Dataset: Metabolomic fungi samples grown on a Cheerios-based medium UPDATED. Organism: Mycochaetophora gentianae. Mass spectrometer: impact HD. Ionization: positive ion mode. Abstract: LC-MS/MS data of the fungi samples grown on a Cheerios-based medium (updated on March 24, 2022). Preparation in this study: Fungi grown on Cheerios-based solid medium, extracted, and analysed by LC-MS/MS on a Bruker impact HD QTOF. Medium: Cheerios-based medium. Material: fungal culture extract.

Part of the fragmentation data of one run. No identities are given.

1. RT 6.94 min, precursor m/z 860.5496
# m/z	интенсивность
802.4762	56
804.4866	318
805.4900	113
858.5339	1499
860.5498	10000

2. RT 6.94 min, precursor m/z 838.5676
# m/z	интенсивность
123.0399	958
310.1448	829
328.1533	864
338.1396	2930
340.1519	942
356.1499	4290
357.1516	1082
358.1630	649
366.1327	676
374.1588	2015
384.1427	5635
385.1492	1476
402.1544	10000
403.1579	2234
404.1656	677
412.2140	1395
420.1639	3472
421.1689	848
430.1494	1705
430.2230	1048
431.1566	777
440.2075	2024
441.2123	837
448.1602	5244
449.1657	1152
458.2184	5020
459.2197	1882
476.2265	1703
504.2238	2607
505.2312	990
514.2780	4385
515.2825	1172
532.2943	1265
578.3004	1061
588.3573	1021
634.3560	870

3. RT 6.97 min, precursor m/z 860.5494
# m/z	интенсивность
123.0405	103
378.1921	102
415.1750	480
416.1789	115
471.2389	628
472.2421	123
527.3011	450
528.3013	118
563.2259	120
581.2421	141
675.3594	117
800.5239	103
802.4720	248
803.4739	134
804.4935	171
805.4904	116
858.5342	5015
860.5491	10000

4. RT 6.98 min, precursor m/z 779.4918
# m/z	интенсивность
122.0961	83
123.0406	68
125.0000	97
184.0724	3213
185.0771	145
255.1223	88
721.4141	179
722.4183	67
723.4282	457
724.4327	199
777.4758	3269
779.4918	10000

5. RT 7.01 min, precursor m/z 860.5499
# m/z	интенсивность
123.0412	1028
137.0557	454
179.0660	324
179.1040	273
181.0817	504
183.0619	290
193.0862	280
195.0969	534
197.0792	272
209.0774	602
221.1115	257
223.0942	354
237.1102	420
251.1257	369
253.1024	327
266.1470	279
279.1561	297
293.1721	269
295.1506	385
323.1459	395
341.1589	272
351.1797	304
369.1899	340
385.1857	346
399.2005	276
407.2424	282
415.1953	363
439.1910	314
441.2142	530
443.2191	309
471.2294	389
779.4918	274
804.4843	366
805.4965	319
858.5364	1395
860.5497	10000

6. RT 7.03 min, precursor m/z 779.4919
# m/z	интенсивность
184.0727	10000
185.0762	403
723.4304	204
777.4773	642
779.4920	5142

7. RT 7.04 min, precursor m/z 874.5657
# m/z	интенсивность
123.0413	183
181.0836	156
377.3193	203
816.4810	195
817.4860	189
818.5016	298
872.5506	7651
874.5654	10000

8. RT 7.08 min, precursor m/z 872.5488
# m/z	интенсивность
121.0616	208
123.0397	778
137.0559	453
163.0706	196
181.0830	315
193.0830	220
195.0958	370
197.0783	280
209.0781	368
223.0956	207
237.1096	306
237.1472	237
251.0913	181
253.1381	205
255.1194	343
271.1122	266
283.1113	217
295.1484	283
311.1461	267
325.1639	189
326.1769	192
327.1771	263
354.1708	189
369.1920	269
372.1786	286
385.1882	182
390.1903	333
439.2299	205
443.2285	284
483.2563	202
605.4036	515
791.4990	397
812.5325	684
813.5585	489
814.5596	276
872.5494	10000

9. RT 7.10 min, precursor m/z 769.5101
# m/z	интенсивность
179.1032	880
181.0499	925
213.0916	838
241.0854	1143
255.1192	908
259.0943	1040
269.0806	2001
271.0920	825
287.0910	3054
289.1044	1272
305.1031	1909
315.0867	5425
316.0920	1014
317.0994	1467
333.0965	10000
334.1017	1511
343.1544	2263
351.1069	4495
361.0912	2369
361.1649	1525
371.1497	3042
379.1033	4829
380.1051	848
389.1608	6831
390.1633	1733
407.1704	1428
417.2271	952
435.1657	2025
445.2234	5166
446.2263	1595
463.2323	1383
503.4104	930
519.2942	1294
765.6434	1240
766.6438	2783
767.4752	1915

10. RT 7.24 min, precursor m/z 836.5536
# m/z	интенсивность
122.0975	573
123.0410	1584
137.0566	969
138.0638	499
153.0524	515
181.0821	812
193.0842	676
195.0973	555
197.0788	732
209.0788	576
237.1073	724
239.0888	645
253.1432	754
255.1231	847
283.1124	709
295.1504	520
329.1587	754
339.1432	504
403.1927	656
415.1974	557
443.2330	536
456.2044	714
457.2108	581
459.2174	565
484.2670	523
512.2519	618
530.2762	780
558.3401	793
586.3399	971
632.3502	1180
660.4110	942
688.4061	5073
689.4113	2422
690.4080	886
734.4875	1465
836.5510	10000

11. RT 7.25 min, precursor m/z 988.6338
# m/z	интенсивность
195.0989	51
930.5628	55
932.5730	118
933.5731	71
986.6174	1335
988.6335	10000

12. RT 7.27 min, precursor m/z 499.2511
# m/z	интенсивность
121.0610	4722
122.0952	4233
123.0404	10000
123.0795	3296
137.0567	4907
139.0726	2057
151.0739	2111
163.0737	3232
165.0503	2491
179.0662	3384
181.0824	7271
183.0615	5083
193.0797	2874
195.0981	4319
197.0780	5693
207.0990	1959
209.0801	6650
223.0946	5625
235.1279	2079
237.1124	7651
239.1260	3254
251.1250	3232
253.1066	3167
253.1392	4158
255.1194	6235
267.1193	4102
295.1152	3242
295.1526	5723
307.1551	2318
309.1683	3091
325.1632	2786
367.1764	3982
369.1885	2013
497.2316	2285
497.2635	2263
499.2473	2405

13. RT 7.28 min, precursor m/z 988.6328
# m/z	интенсивность
123.0411	163
137.0524	127
193.0835	118
195.0950	128
295.1458	111
343.1727	90
930.5542	110
932.5676	138
986.6157	4243
988.6317	10000

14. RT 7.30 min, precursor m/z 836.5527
# m/z	интенсивность
123.0420	1953
137.0569	1351
138.0626	638
181.0834	1032
193.0801	1301
195.1021	1775
197.0801	1149
207.0979	817
209.0767	1526
237.1065	933
255.1195	1865
267.1145	742
269.1369	1157
309.1317	688
311.1484	817
325.1633	825
329.1579	933
341.1548	991
369.1463	643
383.2040	696
387.1958	958
399.2046	792
423.1996	651
427.1972	688
443.2245	945
459.2172	767
461.2318	904
471.2216	680
486.2828	854
586.3353	1542
688.4080	713
689.4144	1252
734.4833	812
762.4721	713
834.5601	692
836.5508	10000

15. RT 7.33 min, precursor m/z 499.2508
# m/z	интенсивность
121.0591	2229
122.0945	3855
123.0410	10000
124.0443	1589
137.0572	5542
164.0772	2070
177.0885	2477
179.0710	1619
179.1024	2734
181.0843	6704
183.0618	3335
193.0825	2681
195.0984	3967
197.0763	2169
207.0962	1815
209.0761	2756
221.1151	1664
223.0943	4187
235.1320	2139
237.1077	4954
239.0865	1830
239.1252	1597
251.1245	3779
251.1595	1913
253.1048	3403
253.1405	3442
255.1211	4126
263.1267	2086
267.1200	2177
279.1585	1709
295.1532	3840
309.1699	1589
311.1465	1566
325.1657	1965
497.2549	2529
499.2477	2681

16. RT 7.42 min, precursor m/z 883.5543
# m/z	интенсивность
123.0410	106
137.0573	202
165.0870	85
179.0700	115
181.0831	246
193.0817	104
195.1009	121
197.0781	109
207.0986	83
211.0980	78
223.0915	132
237.1074	221
251.1204	80
253.1024	162
267.1198	138
283.1178	84
293.1716	84
295.1535	116
329.1543	121
379.1719	113
385.1657	112
387.1973	79
407.2376	87
439.1966	81
443.2228	89
455.2192	90
461.2362	77
467.2644	127
483.2607	135
489.2337	99
499.2547	101
511.2207	82
827.4917	230
828.4854	99
881.5453	175
883.5531	10000

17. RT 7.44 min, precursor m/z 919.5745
# m/z	интенсивность
137.0557	69
295.1512	55
863.5132	246
864.5151	127
916.6138	59
919.5753	10000

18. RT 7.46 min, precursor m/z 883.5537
# m/z	интенсивность
113.0591	181
122.0961	231
123.0430	629
137.0572	263
181.0817	423
183.0623	182
193.0838	237
195.0998	301
197.0794	259
207.1000	271
209.0774	477
223.0936	181
235.1284	213
237.1073	459
251.1244	302
253.1052	269
253.1364	185
255.1214	347
295.1528	267
307.1522	189
311.1496	206
325.1630	259
337.1581	185
351.1801	267
383.1623	203
385.1782	228
395.2048	313
397.1812	214
415.1990	246
441.2137	256
443.2178	218
455.2249	202
487.2179	192
495.2235	197
881.5483	258
883.5539	10000

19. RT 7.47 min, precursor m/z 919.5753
# m/z	интенсивность
123.0407	56
137.0568	57
209.0800	54
863.5129	256
864.5167	110
916.6086	159
917.6159	114
919.5758	10000

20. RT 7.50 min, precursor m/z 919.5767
# m/z	интенсивность
122.0933	69
123.0410	118
181.0836	63
195.0972	81
197.0779	108
209.0784	57
211.0954	68
237.1108	78
255.1189	101
266.1519	59
279.1545	59
863.5092	265
864.5176	154
915.6233	58
916.6135	183
917.6169	137
919.5759	10000

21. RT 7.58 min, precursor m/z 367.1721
# m/z	интенсивность
121.0603	3567
121.0991	1880
122.0998	1721
123.0408	10000
123.0812	2571
125.0214	2219
130.1576	2661
137.0551	1620
138.0631	1575
145.1021	1562
163.0715	2786
164.0785	1925
165.0519	1744
177.0913	3330
179.0677	5015
181.0831	3682
183.0625	3840
193.0839	3726
209.0753	5811
223.0936	6060
237.1102	7476
251.1222	1948
255.1162	1631
279.1218	1766
284.2943	8232
285.3008	1880
293.1385	3464
295.1507	1948
305.1696	1970
307.1514	3250
311.1768	1665
312.3276	4541
365.1552	2900
365.1903	5269
365.2303	2401
367.1740	6138

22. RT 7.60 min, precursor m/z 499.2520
# m/z	интенсивность
122.0984	5913
123.0416	9507
123.0789	4233
137.0584	4358
151.0737	2522
153.0514	2388
165.0531	2893
177.0887	3616
179.0679	4280
179.1059	2308
181.0837	10000
183.0612	4099
193.0843	4302
195.0995	7251
197.0776	5596
209.0779	4854
209.1161	2286
223.0921	2781
235.1304	3840
237.1102	7388
239.0884	1959
239.1258	3210
251.1247	4470
253.1024	3647
255.1202	5757
267.1222	2612
269.1360	2004
283.1133	2568
293.1394	2634
295.1107	3142
295.1497	6577
309.1703	2771
311.1482	3479
367.1703	2927
497.2688	2377
499.2509	4922

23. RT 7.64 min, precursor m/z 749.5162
# m/z	интенсивность
123.0403	634
137.0577	589
179.0667	212
181.0817	356
195.0993	529
197.0781	336
205.0844	285
207.1008	228
209.0775	356
223.0908	225
233.0810	226
251.0917	1394
251.1238	256
252.0954	303
253.1022	253
255.1178	511
269.1017	793
269.1381	206
293.1392	223
329.1604	405
337.1603	229
341.1592	261
351.1754	298
363.1762	252
369.1929	312
385.1835	294
386.1864	218
387.1965	396
403.1993	246
405.2246	312
635.3726	293
687.4836	527
688.4960	467
693.4533	444
747.5032	4875
749.5161	10000

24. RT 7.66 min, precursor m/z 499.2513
# m/z	интенсивность
122.0978	5312
123.0403	9409
137.0579	3760
163.0720	1937
165.0532	1880
177.0905	2080
179.0662	2061
179.1047	3606
181.0825	10000
183.0633	1765
193.0832	3799
195.0967	6147
197.0788	4800
209.0770	4465
211.0913	1813
223.0927	4141
235.1296	2805
237.1085	5850
237.1439	2854
239.0910	3169
251.0904	1737
251.1193	2233
253.1042	2881
253.1389	2671
255.1186	4580
269.1395	1737
277.1404	2510
283.1118	2300
293.1320	2080
295.1536	3340
309.1274	2061
309.1691	2137
311.1452	2013
369.1886	2900
497.2576	3005
499.2574	3760

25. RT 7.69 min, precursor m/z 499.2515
# m/z	интенсивность
121.0605	3262
122.0948	3696
123.0416	9370
123.0803	2257
124.0478	3147
137.0550	4089
179.0671	2308
179.1033	2732
181.0824	10000
182.0868	2505
193.0835	3623
195.0990	4368
197.0780	5869
197.1130	1895
209.0771	5454
211.0935	2153
223.0935	3271
237.1093	7900
239.1235	2949
251.1264	3604
253.1090	3840
253.1434	4255
255.1197	8105
267.1197	3809
268.1236	1895
269.1374	2712
293.1358	1895
295.1505	3706
297.1293	1936
309.1679	2142
311.1484	2454
367.1747	2040
369.1886	2939
497.2361	2163
497.2745	3416
499.2516	3613

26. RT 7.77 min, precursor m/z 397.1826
# m/z	интенсивность
107.0828	2024
109.0659	1832
121.0625	6211
123.0408	8550
123.0799	2898
125.0186	2654
131.0677	2042
137.0551	3787
139.0747	2356
165.0506	2007
165.0894	2898
179.1019	7451
181.0845	6650
183.0601	2549
193.0842	7329
195.0978	3105
197.0784	2739
207.0961	6143
209.0782	10000
211.0931	2339
221.1165	3508
223.0914	5898
237.1094	7695
239.0926	1815
251.1223	4189
253.1043	2234
265.1026	2461
267.1220	3997
269.0983	2024
307.1482	2583
323.1476	1849
325.1297	1832
394.3470	5078
395.1729	4641
395.2039	4275
397.1845	5986

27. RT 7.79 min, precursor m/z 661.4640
# m/z	интенсивность
122.0959	705
123.0399	1378
137.0574	1006
153.0517	494
161.0583	504
179.0695	407
181.0827	944
183.0625	648
193.0820	526
195.1005	772
197.0773	892
207.0637	715
209.0769	765
211.0928	390
221.1127	378
223.0929	552
225.0753	3384
226.0786	484
237.1095	347
253.1041	412
255.1201	836
295.1503	337
313.1618	718
329.1569	718
341.1551	475
369.1888	450
387.1962	367
489.3151	1277
546.3754	432
549.3431	1276
601.4379	1812
602.4479	564
658.5026	2212
659.3257	472
659.5057	1650
661.4650	10000

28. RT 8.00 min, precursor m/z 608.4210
# m/z	интенсивность
122.0960	614
123.0417	664
137.0573	406
177.0871	263
179.0673	401
179.1028	231
181.0827	509
183.0631	349
193.0841	399
195.0972	337
209.0779	416
211.0950	282
221.1140	253
223.0954	242
235.1322	286
237.1100	637
251.0880	229
255.1214	270
277.1385	209
279.1187	362
293.1389	266
295.1517	416
307.1504	259
309.1308	241
321.1680	226
323.1477	401
325.1568	285
329.1559	473
335.2229	233
337.1246	237
337.1662	266
351.1794	321
367.1714	248
605.4203	1131
606.4230	549
608.4212	10000

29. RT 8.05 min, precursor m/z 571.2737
# m/z	интенсивность
122.0966	2382
123.0405	10000
137.0553	3625
139.0723	1901
179.0659	2583
179.1059	1732
181.0837	7314
183.0611	1957
193.0832	1700
195.0990	3928
197.0788	3984
209.0787	3784
211.0952	1997
223.0926	4163
235.1322	2590
237.1099	3447
251.1256	3496
253.1034	2710
253.1414	2278
255.1206	3416
267.1169	3015
269.1334	2013
279.1245	1820
293.1709	1676
295.1502	3696
309.1651	2438
311.1468	2278
313.1601	3601
325.1650	4338
329.1570	6631
330.1634	2197
341.1578	2566
381.1852	1973
569.2971	2573
569.4886	2422
571.2784	2238

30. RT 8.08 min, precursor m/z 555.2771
# m/z	интенсивность
121.0606	1847
122.0949	5488
123.0404	10000
137.0571	2649
138.0655	1891
179.0687	2423
179.1031	2401
181.0843	5269
183.0623	2766
193.0823	3103
195.0993	2847
197.0762	2986
209.0802	3386
211.0932	2080
221.1138	3103
223.0921	2935
235.1318	2183
237.1105	4116
251.1229	2605
253.1051	2065
253.1399	2452
255.1202	2810
267.1185	1876
277.1454	1700
283.1163	1752
295.1170	3320
295.1520	3459
307.1528	1722
309.1303	2474
309.1673	3140
311.1464	2993
313.1619	2517
353.1551	1752
367.2129	1810
553.3162	1796
555.2742	1862
